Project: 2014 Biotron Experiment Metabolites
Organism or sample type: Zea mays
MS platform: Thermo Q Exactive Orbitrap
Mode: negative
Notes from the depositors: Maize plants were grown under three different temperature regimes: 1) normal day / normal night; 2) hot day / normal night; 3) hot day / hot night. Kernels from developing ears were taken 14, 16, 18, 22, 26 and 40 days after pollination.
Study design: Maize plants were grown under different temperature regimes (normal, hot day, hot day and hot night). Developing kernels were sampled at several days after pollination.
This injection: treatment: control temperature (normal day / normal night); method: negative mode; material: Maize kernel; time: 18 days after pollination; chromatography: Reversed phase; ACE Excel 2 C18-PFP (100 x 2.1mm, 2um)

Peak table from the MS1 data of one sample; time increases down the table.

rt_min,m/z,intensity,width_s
0.71,452.8036,3.4e4,1
0.71,338.9883,3.1e5,2
0.71,378.8281,1.9e5,2
0.71,376.9441,1.1e5,2
0.71,684.7405,8.3e4,2
0.71,462.7898,8.1e4,3
0.71,870.6374,8.0e4,2
0.71,332.8579,7.2e4,2
0.71,546.7515,5.5e4,2
0.71,768.7036,5.0e4,2
0.71,429.0196,4.8e4,2
0.71,770.7005,3.4e4,2
0.72,616.7538,4.1e5,2
0.72,800.6507,3.8e5,2
0.72,700.7140,2.5e5,2
0.72,784.6758,2.1e5,2
0.72,286.8644,2.0e5,2
0.72,884.6108,1.8e5,2
0.72,786.6756,1.4e5,2
0.72,702.7146,1.3e5,2
0.72,370.8253,1.2e5,2
0.72,384.8390,1.2e5,3
0.72,636.7223,1.1e5,2
0.72,968.5710,1.0e5,2
0.72,804.6449,8.8e4,2
0.72,248.8959,8.7e4,2
0.72,720.6843,8.2e4,2
0.72,98.9555,7.7e4,2
0.72,970.5699,7.4e4,2
0.72,888.6062,5.7e4,2
0.72,952.5972,5.4e4,2
0.72,396.9813,4.7e4,3
0.72,564.9041,4.5e4,2
0.72,460.9054,4.5e4,2
0.72,536.7885,4.2e4,2
0.72,852.6634,4.2e4,1
0.72,594.7616,4.1e4,2
0.72,480.9439,3.9e4,2
0.72,288.8624,3.5e4,2
0.72,304.8366,2.3e5,2
0.72,164.9472,1.7e5,1
0.72,388.7974,1.4e5,2
0.72,868.6386,1.3e5,2
0.72,886.6093,1.3e5,2
0.72,552.7630,1.2e5,2
0.72,218.8770,1.2e5,2
0.72,468.8008,1.0e5,2
0.72,224.9110,8.4e4,2
0.72,202.9032,4.4e4,2
0.72,422.8169,4.1e4,2
0.72,700.8101,3.9e4,2
0.72,620.7495,3.6e4,2
0.73,300.8780,1.1e5,3
0.73,716.7833,9.3e4,2
0.73,800.7470,8.1e4,1
0.73,874.5976,4.5e4,2
0.73,974.5339,4.0e4,2
0.73,884.7069,3.9e4,1
0.73,638.6935,3.6e5,2
0.73,229.0592,3.3e5,3
0.73,454.7975,2.8e5,2
0.73,145.0981,2.5e5,4
0.73,556.7297,2.4e5,2
0.73,722.6530,2.3e5,2
0.73,640.6925,2.0e5,1
0.73,548.8614,2.0e5,2
0.73,632.8239,1.8e5,2
0.73,622.7202,1.4e5,2
0.73,510.9069,1.4e5,2
0.73,806.6130,1.4e5,2
0.73,354.8101,1.2e5,2
0.73,516.7768,1.0e5,2
0.73,808.6114,9.3e4,2
0.73,706.6810,9.0e4,2
0.73,890.5742,8.4e4,2
0.73,332.8667,7.8e4,3
0.73,416.8280,7.7e4,2
0.73,892.5712,7.1e4,2
0.73,776.6216,6.9e4,1
0.73,410.9713,6.4e4,2
0.73,718.7808,5.0e4,1
0.73,210.9498,5.0e4,4
0.73,512.9045,4.4e4,2
0.73,294.9111,4.4e4,2
0.73,802.7430,4.3e4,1
0.73,114.9898,3.3e4,2
0.74,286.8736,3.5e5,2
0.74,472.7696,3.3e5,2
0.74,522.7419,3.0e5,2
0.74,248.9183,2.5e5,2
0.74,304.8456,2.4e5,2
0.74,538.7583,2.1e5,2
0.74,332.8793,2.0e5,2
0.74,606.7041,2.0e5,2
0.74,330.8423,1.2e5,2
0.74,440.7794,1.1e5,2
0.74,600.8344,1.1e5,2
0.74,402.8228,1.1e5,2
0.74,690.6639,1.1e5,1
0.74,434.8124,1.0e5,2
